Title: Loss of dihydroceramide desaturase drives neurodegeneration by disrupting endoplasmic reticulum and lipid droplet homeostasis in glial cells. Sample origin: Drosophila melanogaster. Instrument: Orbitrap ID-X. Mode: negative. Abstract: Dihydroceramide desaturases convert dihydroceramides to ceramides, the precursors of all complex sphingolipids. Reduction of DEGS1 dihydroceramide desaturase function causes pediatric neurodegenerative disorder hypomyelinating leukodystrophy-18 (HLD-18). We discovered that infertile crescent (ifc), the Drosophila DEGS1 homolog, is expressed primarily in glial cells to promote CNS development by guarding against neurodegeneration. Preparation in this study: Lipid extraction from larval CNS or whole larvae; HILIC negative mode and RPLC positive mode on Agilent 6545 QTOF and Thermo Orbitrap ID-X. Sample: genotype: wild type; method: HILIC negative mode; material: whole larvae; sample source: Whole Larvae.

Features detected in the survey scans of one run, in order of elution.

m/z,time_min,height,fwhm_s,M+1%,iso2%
166.054,1.67,1.7e5,9,5,-
122.025,1.67,1.4e5,6,7,-
157.052,1.67,6.8e4,7,-,-
141.021,1.67,6.3e4,2,-,-
112.052,1.67,6.0e4,16,7,-
201.124,1.67,4.6e4,6,-,-
171.066,1.67,4.3e4,7,-,-
120.057,1.67,2.7e4,14,-,-
237.125,1.67,2.4e4,12,-,-
88.004,1.67,2.2e4,13,-,-
108.020,1.67,2.1e4,19,-,-
148.052,1.67,1.6e4,12,-,-
115.040,1.67,1.4e4,7,-,-
143.036,1.67,1.3e4,11,-,-
144.020,1.67,1.3e4,16,-,-
277.123,1.67,8.8e4,7,11,4
99.926,1.67,5.6e4,9,-,-
111.020,1.67,3.8e4,9,-,-
106.041,1.67,3.7e4,11,-,-
127.076,1.67,1.6e4,8,-,-
190.074,1.67,1.3e4,6,-,-
222.044,1.67,1.3e4,7,-,-
109.942,1.68,4.3e4,7,-,-
190.051,1.68,3.6e4,10,11,-
95.025,1.68,3.4e4,14,-,-
154.947,1.68,1.6e4,13,-,-
100.023,1.70,6.9e4,6,-,-
90.010,1.71,6.2e4,7,-,-
133.041,1.71,1.9e4,15,-,-
166.054,1.71,1.4e5,4,-,-
117.929,1.71,6.3e4,11,10,-
111.937,1.71,2.1e4,11,-,-
137.036,1.71,1.7e4,12,-,-
114.936,1.72,8.0e4,3,-,-
116.025,1.72,7.8e4,15,-,-
106.041,1.72,4.2e4,4,-,-
96.960,1.72,2.5e4,11,-,-
114.934,1.72,2.5e4,11,-,-
96.009,1.72,2.3e4,14,-,-
120.020,1.72,1.7e4,12,-,-
91.030,1.73,1.6e5,17,-,-
92.025,1.73,1.4e5,8,5,5
90.010,1.73,7.3e4,2,-,-
157.052,1.73,7.2e4,3,-,-
99.926,1.73,7.1e4,2,-,-
119.025,1.73,7.0e4,6,-,-
112.986,1.73,5.1e4,5,-,-
123.045,1.73,3.2e4,5,-,-
143.035,1.73,2.4e4,21,-,-
480.311,1.73,2.2e4,3,-,-
118.041,1.73,1.8e4,17,-,-
122.036,1.73,1.7e4,14,-,-
118.927,1.73,1.5e4,11,-,-
94.005,1.73,1.4e4,8,-,-
163.026,1.73,1.3e4,10,-,-
128.035,1.74,1.5e5,5,-,-
453.282,1.74,1.3e5,3,11,-
476.280,1.74,1.2e5,3,25,-
202.079,1.74,1.0e5,2,-,-
121.041,1.74,8.2e4,5,-,-
141.021,1.74,7.7e4,5,-,-
479.298,1.74,7.6e4,4,-,-
107.025,1.74,6.2e4,9,-,-
111.020,1.74,6.1e4,4,-,-
153.023,1.74,4.9e4,12,-,-
109.942,1.74,4.7e4,4,-,-
99.020,1.74,4.3e4,5,-,-
253.218,1.74,4.0e4,3,-,-
130.041,1.74,4.0e4,15,-,-
96.970,1.74,4.0e4,12,-,-
85.004,1.74,2.9e4,11,-,-
74.025,1.74,2.6e4,20,-,-
112.004,1.74,2.6e4,15,-,-
109.041,1.74,2.5e4,8,-,-
139.938,1.74,2.3e4,13,-,-
311.169,1.74,2.3e4,12,17,-
139.051,1.74,2.2e4,3,-,-
142.041,1.74,2.0e4,12,-,-
123.902,1.74,1.9e4,9,-,-
110.025,1.74,1.9e4,13,-,-
134.036,1.74,1.7e4,3,-,-
162.031,1.74,1.6e4,12,-,-
225.161,1.74,1.6e4,3,-,-
158.036,1.74,1.5e4,15,-,-
98.967,1.74,1.4e4,11,-,-
105.046,1.74,1.3e4,21,-,-
186.114,1.74,1.1e5,2,-,-
230.059,1.74,6.9e4,2,-,-
645.355,1.74,4.6e4,2,-,-
98.025,1.74,4.4e4,6,-,-
147.030,1.74,2.8e4,9,-,-
145.051,1.74,2.7e4,2,-,-
673.387,1.74,2.7e4,2,-,-
580.328,1.74,2.5e4,3,-,-
102.056,1.74,2.4e4,4,-,-
103.004,1.74,2.2e4,12,-,-
150.056,1.74,2.1e4,3,-,-
285.126,1.74,2.0e4,3,-,-
123.020,1.74,1.9e4,4,-,-
87.045,1.74,1.7e4,2,-,-
225.088,1.74,1.5e4,3,-,-
389.172,1.75,1.9e5,2,23,-
424.248,1.75,1.8e5,3,22,-
166.018,1.75,1.4e5,2,-,-
123.045,1.75,1.0e5,2,-,-
213.125,1.75,1.0e5,3,-,-
161.009,1.75,8.4e4,2,-,-
189.004,1.75,8.4e4,2,-,-
554.311,1.75,7.1e4,3,26,-
130.051,1.75,7.1e4,2,-,-
647.371,1.75,6.3e4,2,25,-
422.230,1.75,6.0e4,3,33,-
176.072,1.75,4.9e4,2,-,-
195.079,1.75,4.6e4,3,-,-
556.325,1.75,4.3e4,3,38,-
99.009,1.75,4.3e4,2,-,-
201.088,1.75,3.1e4,3,-,-
226.055,1.75,3.0e4,2,-,-
205.035,1.75,2.9e4,2,-,-
85.030,1.75,2.8e4,2,-,-
176.039,1.75,2.7e4,3,-,-
232.056,1.75,2.6e4,2,-,-
153.031,1.75,2.5e4,3,-,-
251.104,1.75,2.5e4,3,-,-
257.078,1.75,2.5e4,3,-,-
619.337,1.75,2.4e4,2,-,-
221.030,1.75,2.1e4,3,-,-
367.189,1.75,2.0e4,2,-,-
288.157,1.75,1.8e4,3,-,-
208.062,1.75,1.8e4,5,-,-
854.712,1.75,1.8e4,2,-,-
359.194,1.75,1.6e4,4,-,-
164.072,1.75,1.6e4,3,-,-
425.111,1.75,1.6e4,3,-,-
292.130,1.75,1.5e4,4,-,-
219.081,1.75,1.3e4,2,-,-
179.035,1.76,1.6e5,2,10,-
355.097,1.76,1.6e5,2,23,-
117.019,1.76,1.5e5,2,-,-
71.014,1.76,1.2e5,3,-,-
160.062,1.76,8.1e4,2,-,-
138.031,1.76,7.5e4,2,-,-
173.489,1.76,4.6e4,8,-,-
172.063,1.76,3.9e4,3,-,-
107.050,1.76,3.3e4,3,-,-
111.009,1.76,3.1e4,2,-,-
144.030,1.76,2.6e4,1,-,-
231.099,1.76,1.7e4,2,-,-
346.162,1.76,1.3e4,2,-,-
284.114,1.77,8.4e4,2,18,-
292.100,1.77,3.2e4,2,-,-
528.294,1.77,3.0e4,3,29,-
278.115,1.77,1.9e4,2,-,-
100.040,1.77,1.3e4,3,-,-
153.056,1.77,1.2e5,2,-,-
221.093,1.77,1.1e5,4,15,-
103.040,1.77,1.1e5,7,-,-
400.220,1.77,6.2e4,3,24,-
173.488,1.77,5.8e4,6,-,-
267.147,1.77,4.6e4,3,-,-
258.146,1.77,4.6e4,4,-,-
263.041,1.77,4.2e4,3,-,-
403.125,1.77,3.4e4,2,-,-
172.098,1.77,1.9e4,1,-,-
131.071,1.77,1.9e4,3,-,-
513.080,1.77,1.6e4,3,-,-
256.037,1.77,1.5e4,2,-,-
134.047,1.78,6.0e4,5,-,-
222.077,1.78,3.0e4,4,-,-
244.130,1.79,5.8e4,4,-,-
92.032,1.79,1.5e4,8,-,-
437.215,1.80,8.4e4,3,-,-
221.012,1.80,6.9e4,4,-,-
252.088,1.80,5.7e4,3,10,-
316.120,1.80,5.7e4,4,-,-
146.082,1.80,3.7e4,4,-,-
281.099,1.80,1.8e4,4,-,-
115.021,1.80,1.6e4,4,-,-
315.125,1.80,1.4e4,4,-,-
268.094,1.81,1.3e4,4,-,-
181.051,1.82,1.9e5,4,9,-
197.032,1.82,3.1e4,4,-,-
167.035,1.82,2.8e4,3,-,-
281.114,1.82,2.0e4,4,-,-
250.039,1.83,1.1e5,4,9,-
154.051,1.83,4.3e4,4,-,-
148.040,1.83,3.9e4,6,16,-
343.129,1.83,3.6e4,4,21,-
203.104,1.83,2.2e4,5,-,-
140.986,1.83,1.3e4,4,-,-
243.081,1.83,1.6e5,4,11,3
234.063,1.83,1.3e5,4,8,-
329.087,1.83,2.4e4,5,-,-
119.035,1.83,1.7e4,5,-,-
217.083,1.83,1.3e4,6,-,-
99.020,1.85,5.5e4,3,-,-
74.025,1.85,2.0e4,3,-,-
91.022,1.86,1.1e5,3,-,-
87.009,1.86,7.4e4,11,-,-
76.970,1.86,6.7e4,3,-,-
